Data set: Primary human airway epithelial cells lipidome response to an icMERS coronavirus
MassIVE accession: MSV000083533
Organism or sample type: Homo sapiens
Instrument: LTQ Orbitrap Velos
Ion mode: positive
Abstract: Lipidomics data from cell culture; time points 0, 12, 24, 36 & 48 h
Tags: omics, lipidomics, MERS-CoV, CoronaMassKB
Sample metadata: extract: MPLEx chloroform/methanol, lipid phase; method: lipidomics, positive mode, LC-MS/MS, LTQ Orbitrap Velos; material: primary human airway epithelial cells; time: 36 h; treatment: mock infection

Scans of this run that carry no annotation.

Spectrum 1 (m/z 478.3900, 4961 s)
419.8530 100
322.9150 29
360.8387 28
304.9041 11
418.8562 10
437.8632 4

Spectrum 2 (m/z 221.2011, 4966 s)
203.1435 100
179.1472 17
193.2113 15
165.1365 14
118.1541 14
204.1205 13
221.2019 12
123.1491 12
185.2021 10
111.0329 9
163.2081 7
109.1399 5
137.1487 5
125.1068 5
162.0715 4
136.1638 4
145.0306 3
147.1399 3
119.1610 3
178.1461 3
139.1075 3

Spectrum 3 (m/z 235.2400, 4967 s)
118.1229 100
193.0208 15
179.1069 8
105.0337 7
207.0805 6
156.9997 4

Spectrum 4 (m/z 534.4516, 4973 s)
474.8731 100
415.8609 45
492.8810 41
288.9096 23
347.9225 22
433.8696 19
475.8731 17
306.9203 16
300.9110 14
322.9146 13
493.8849 11
356.8457 10
317.9111 9
296.3319 9
434.8679 9
320.9176 8
416.8609 8
304.9031 8
318.9226 7
365.9356 7
360.8401 6
432.8637 5
449.8629 5
95.0853 4
431.8565 4
374.8544 4

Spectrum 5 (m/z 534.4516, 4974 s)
516.5100 100
474.1235 83
475.0866 67
517.3719 63
415.9217 40
476.2724 24
433.9310 20
490.2132 17
492.2610 12
491.2959 11
518.3267 11
416.9793 11
498.4786 11
499.4434 10
449.3339 10
447.4141 9
450.3716 9
459.2579 9
477.2098 9
378.2934 8
280.3257 7
493.1603 7
460.3436 7
407.2979 7
433.2420 7
393.4348 7
462.2806 7
328.3599 7
406.3594 7
488.7915 7
444.3553 7
478.4567 6
515.7853 6
458.4499 6
472.2485 6
434.6513 6

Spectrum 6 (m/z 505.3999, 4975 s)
487.4005 100
445.5058 33
463.3609 17
417.2467 15
447.3949 14
357.1794 14
283.1326 14
488.4630 13
496.8033 12
461.3409 12
459.4975 12
431.4522 9
462.3796 8
429.3907 8
448.3965 8
401.3833 8
301.3023 8
389.4176 7
371.3181 7
416.1691 6
475.4407 6
446.4137 6
469.5017 6
406.4894 6
336.2982 5
299.1914 5
281.1064 5
489.2025 5
470.4502 5
332.3345 5
443.4284 5
451.4812 5
477.2173 5
319.3204 5
419.0601 4
420.2547 4

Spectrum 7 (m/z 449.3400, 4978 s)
431.2201 100
432.4305 44
389.3217 41
290.2008 37
291.2197 32
141.0893 31
289.1688 28
308.3528 26
391.2651 24
142.0447 22
309.2470 20
406.3860 15
407.3641 15
405.1816 13
348.3345 13
413.4156 12
361.3062 12
422.2739 10
143.1664 10
441.2251 10
375.3919 9
304.3028 9
354.2316 9
433.1077 9
365.1550 9
183.1539 8
357.0981 8
364.1411 8
151.1003 8
349.2112 8
393.1104 8
331.1430 7
351.2284 7
390.2759 7
372.2614 7
239.1536 7

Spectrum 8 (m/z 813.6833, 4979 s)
184.0819 100
795.7916 51
753.7380 13
754.8311 10
606.7089 8
207.9961 8
628.7053 7
726.7000 7
715.8799 5
184.8610 5
755.8861 4
728.6675 4
777.8187 4
796.6859 4
605.8094 4
725.5935 3

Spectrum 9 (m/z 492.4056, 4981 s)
447.2947 100
474.4057 57
432.3192 38
475.4521 36
434.2790 16
448.3659 13
484.0026 13
449.4322 10
433.3398 9
416.1628 7
430.9995 7
435.3050 7
407.2226 7
405.2349 6
418.4486 6
476.2215 6
420.5035 5
343.1767 5
390.3107 5
419.2231 5
450.4137 5
460.2488 5
360.1939 5
403.2170 5
389.1780 4
465.3095 4
483.1731 4
406.2965 4
364.3474 4
456.2839 4
330.0901 4
361.2495 4
377.3263 4
252.2981 4
436.4276 4
461.7285 4

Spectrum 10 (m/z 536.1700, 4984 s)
299.0619 100
476.8704 72
415.0367 47
281.0512 45
417.8574 40
149.0449 37
359.0284 17
167.0555 15
320.9193 14
344.9765 12
451.8626 10
223.0636 9
221.0843 9
358.8437 8
434.8593 8
503.1072 7
239.0952 6
341.0177 6
322.9145 6
302.9086 5
433.8511 4
477.8704 4

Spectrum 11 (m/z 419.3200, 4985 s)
360.8391 100
149.0235 14
117.0699 11
378.8495 5
335.8311 4
359.8430 3

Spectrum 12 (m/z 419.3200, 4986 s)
275.0984 100
127.0354 43
401.3770 39
293.3207 27
297.1912 23
361.1365 17
359.2263 16
402.2773 15
85.1178 13
149.0672 12
221.2108 11
375.3264 10
117.0789 7
345.2473 6
360.1081 6
334.0925 5
320.1300 4
391.3768 4
383.4086 4
373.4033 4
377.4226 4
167.1376 3
307.2721 3
193.1298 3
261.2401 3
343.2733 3

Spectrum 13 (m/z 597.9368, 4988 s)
580.5652 100
581.6172 82
538.1063 68
579.5025 41
540.0361 31
512.5179 18
513.3597 17
537.2182 17
409.4529 16
589.0244 15
554.2536 14
523.4015 13
520.4869 13
561.8007 11
510.4431 11
591.8003 11
540.7994 10
506.0724 10
524.4924 10
393.3576 10
491.2838 10
422.2013 9
453.3713 9
555.5247 8
437.2851 8
504.5122 8
311.2987 8
522.5197 8
480.3037 8
478.4124 7
443.3949 7
410.3340 7
481.4692 6
353.4216 6
470.4702 6
564.4916 6

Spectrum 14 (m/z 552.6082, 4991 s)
534.7142 100
535.7188 56
496.4515 10

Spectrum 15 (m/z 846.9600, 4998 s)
828.9634 100
830.0331 76

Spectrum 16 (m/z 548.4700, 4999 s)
530.5776 100
531.4181 74
475.4020 51
488.3310 45
489.1449 24
532.2187 18
463.2515 16
513.4820 14
505.4345 13
490.3979 12
506.6644 11
512.4651 10
461.3477 10
492.3337 9
491.2799 8
471.3944 8
403.2855 8
534.0787 8
539.9974 7
474.2558 7
529.8951 7
462.3799 7
476.2142 6
520.3290 6
504.3503 6
306.1126 6
448.3121 6
381.2530 6
417.0916 6
401.2755 6
430.3087 6
460.2822 6
464.1337 5
392.4538 5
418.0334 5
251.1776 5

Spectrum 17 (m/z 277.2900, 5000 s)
146.0956 100
132.1081 38
259.2454 15
217.0764 6
221.1576 5

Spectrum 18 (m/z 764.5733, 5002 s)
746.5620 100
747.5732 63
704.5400 60
721.6522 41
720.7109 30
623.5908 27
605.6282 21
640.6073 19
665.7260 17
579.6818 17
705.5120 16
184.0860 15
679.8649 14
598.9024 13
632.4741 13
706.6425 13
676.3478 12
660.4292 11
666.5720 11
664.8359 11
678.7336 11
649.1721 10
633.6068 10
603.8014 10
283.2829 9
686.3380 9
522.5382 9
661.9948 9
737.6807 9
498.4421 9
524.3452 8
429.3697 8
547.4950 8
551.7179 8
707.5106 8
589.5010 7

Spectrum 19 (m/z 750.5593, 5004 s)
707.6011 100
626.6913 25
732.7842 23
390.3829 21
733.6331 21
652.7318 10
387.2142 10
627.6956 9
412.4253 9
690.4823 8
609.5516 7
587.6541 5
388.3112 5
692.3959 5
708.3142 5
663.6295 4
601.1620 4
691.6206 4
632.9926 4
651.4852 4
528.4969 3
164.0754 3
688.2158 3
732.0836 3
554.4158 3
578.2991 3
565.6639 3

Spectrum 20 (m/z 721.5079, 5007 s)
703.8380 100
661.3492 49
595.4611 32
184.1440 31
580.6190 26
597.6423 25
662.2744 22
675.6429 16
633.0659 16
636.4344 16
663.3588 15
702.8850 15
704.7955 14
677.7654 13
679.7355 13
689.6027 13
686.7516 12
685.8436 10
676.8875 9
606.9153 9
437.3127 9
572.1830 9
623.6960 8
637.3536 8
591.5859 8
705.6959 8
621.3855 7
678.6174 7
651.0596 7
481.5208 7
657.3931 7
695.1711 7
649.7887 7
605.7422 7
533.5209 6
519.5723 6

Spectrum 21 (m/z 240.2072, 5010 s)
181.1951 100
100.1269 38
222.1797 13
180.1222 7
198.2016 6
223.2531 4
141.1392 4

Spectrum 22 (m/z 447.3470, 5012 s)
289.0983 100
141.0588 54
307.1932 29
85.0764 13
99.0973 12
149.0044 5
431.1906 4

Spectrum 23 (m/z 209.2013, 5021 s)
191.0527 100
149.0007 48
167.0453 47
192.2365 6
113.1325 3

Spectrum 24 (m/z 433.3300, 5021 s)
98.9844 100
210.9505 30
208.9535 23
322.9168 6
320.9185 5
149.0237 5
212.9475 3

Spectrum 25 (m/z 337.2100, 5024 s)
109.1014 100
104.9925 74
95.0857 62
123.1172 49
135.1167 48
137.1317 48
109.0627 39
319.2612 38
97.1012 38
152.9039 37
226.1186 36
315.0735 34
226.9376 31
149.9824 29

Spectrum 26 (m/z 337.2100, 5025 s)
319.2480 100
277.2536 42
320.2091 16
279.2423 16
295.1120 12
301.3410 12
237.2928 12
151.1254 8
309.3101 8
294.1461 8
293.2513 7
291.1641 7
281.2907 7
179.2302 6
249.2643 6
278.1709 6
198.9243 5
259.1917 5
238.2584 5
209.1848 5
223.1431 5
252.8112 5
302.2759 4
210.2111 4
153.1223 4
141.1096 3
159.1624 3
219.1900 3

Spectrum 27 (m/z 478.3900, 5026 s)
419.8531 100
322.9153 31
360.8394 29
418.8560 16
304.9046 12
437.8627 4

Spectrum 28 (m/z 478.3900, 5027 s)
460.3743 100
461.3206 100
420.0309 49
419.1975 46
459.6912 38
360.9997 27
433.4595 27
418.1984 27
391.3568 17
447.4468 17
393.1812 16
436.2330 14
434.3691 12
389.0199 11
416.4903 10
359.9643 9
420.9996 9
422.1676 9
437.2921 8
442.3705 8
392.2770 8
401.2375 7
349.3914 7
443.3127 7
375.2769 7
377.2657 7
462.4825 7
277.2930 7
435.2462 7
413.3030 7
432.7515 7
376.3950 6
404.4135 6
211.1708 6
348.3895 6
333.1814 5

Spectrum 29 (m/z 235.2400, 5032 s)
118.1229 100
193.0209 16
105.0338 4
217.1955 4
179.1070 4
207.0806 3

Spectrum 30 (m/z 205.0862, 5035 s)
163.0134 100
134.8659 92
149.1315 91
187.1145 90
105.8828 90
121.1005 88
126.8596 73

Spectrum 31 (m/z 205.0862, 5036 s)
149.0361 100
187.1801 37
145.1346 24
163.1504 18
135.1680 12
169.1851 11
109.1487 5
161.1336 5
89.9959 5
95.0871 4
119.1517 4
149.8652 4

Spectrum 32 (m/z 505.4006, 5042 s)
487.3673 100
445.2008 46
488.2343 34
446.2114 22
447.3121 19
497.0455 14
431.3559 14
463.2633 13
283.1441 13
417.2491 12
461.3311 12
329.2909 10
420.9643 9
462.1797 7
460.3044 7
419.5162 7
435.1821 6
193.1366 6
385.2245 6
402.2287 6
420.1766 6
469.5660 6
429.3698 5
478.4301 5
477.3983 5
375.3823 5
470.3932 5
344.2615 5
323.2784 4
371.1443 4
285.2195 4
282.0948 4
476.4055 4
412.4231 4
343.0505 4
435.9677 4

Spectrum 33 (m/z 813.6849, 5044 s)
184.0151 100
795.7849 38
753.6901 11
606.7656 11
207.9989 11
726.6945 10
754.6676 9
796.8671 7
728.6079 7
628.6260 4
715.4468 3

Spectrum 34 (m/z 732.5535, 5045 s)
184.0937 100
715.6575 44
714.7661 27
591.7275 19
672.3712 15
713.8402 11
673.3284 10
547.4813 9
632.2889 6
392.4174 6
674.4453 6
647.5122 5
716.5259 4
365.3655 4
688.0819 4
645.1830 4
393.4444 4
465.2767 4
364.3702 3
185.1428 3
658.8702 3
587.7322 3
394.3808 3
629.8934 3

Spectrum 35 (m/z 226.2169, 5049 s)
167.1864 100
166.1173 80
208.2065 27
100.1111 25
150.1522 24
209.1537 18
184.2065 9
168.1439 8
180.1808 5
185.0068 4

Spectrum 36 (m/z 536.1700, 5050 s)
299.0622 100
476.8708 77
415.0371 50
281.0515 48
149.0451 37
417.8578 34
320.9197 17
359.0290 15
344.9769 14
167.0556 14
451.8633 10
223.0639 10
358.8443 9
503.1069 9
221.0845 9
434.8608 7
341.0182 7
322.9155 7
239.0951 7
302.9085 5
477.8737 4
419.8523 4
433.8529 4
392.8519 3
494.8813 3

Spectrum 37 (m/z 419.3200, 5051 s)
360.8395 100
149.0236 13
117.0701 11
335.8323 4
378.8514 4

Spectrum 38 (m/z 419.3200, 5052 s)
275.0788 100
127.0365 46
297.2914 40
293.1617 36
401.3315 35
149.0667 22
360.9681 17
359.0529 16
221.1636 12
402.3745 11
193.1454 7
289.3159 7
359.9629 7
261.2933 6
376.2064 6
361.9806 6
375.3518 6
383.3476 5
315.1769 5
247.0951 4
377.1066 4
345.2871 4
332.2077 4
384.3241 4
373.4172 4
117.0739 3
331.2003 3
141.1334 3
140.1687 3
197.0765 3

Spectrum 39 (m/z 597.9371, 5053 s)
580.5016 100
581.5063 96
538.1076 90
579.5931 61
513.2538 33
537.3117 26
539.3231 22
562.5505 19
554.4009 18
556.2582 13
563.4008 12
509.3887 12
499.3743 11
409.3746 11
552.2341 10
561.2297 10
451.0521 10
535.4559 9
489.3440 9
395.9373 9
522.4188 9
357.3704 9
521.5091 9
359.3882 9
540.2950 8
536.3073 8
465.0963 8
458.2742 8
450.3416 7
525.1099 7
427.2908 7
480.2300 7
487.2521 7
405.2966 7
478.5159 7
520.2150 7

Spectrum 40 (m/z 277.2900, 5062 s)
146.1266 100
132.1160 40
259.1954 15
235.2001 4
219.0274 4
217.1414 3
203.1791 3
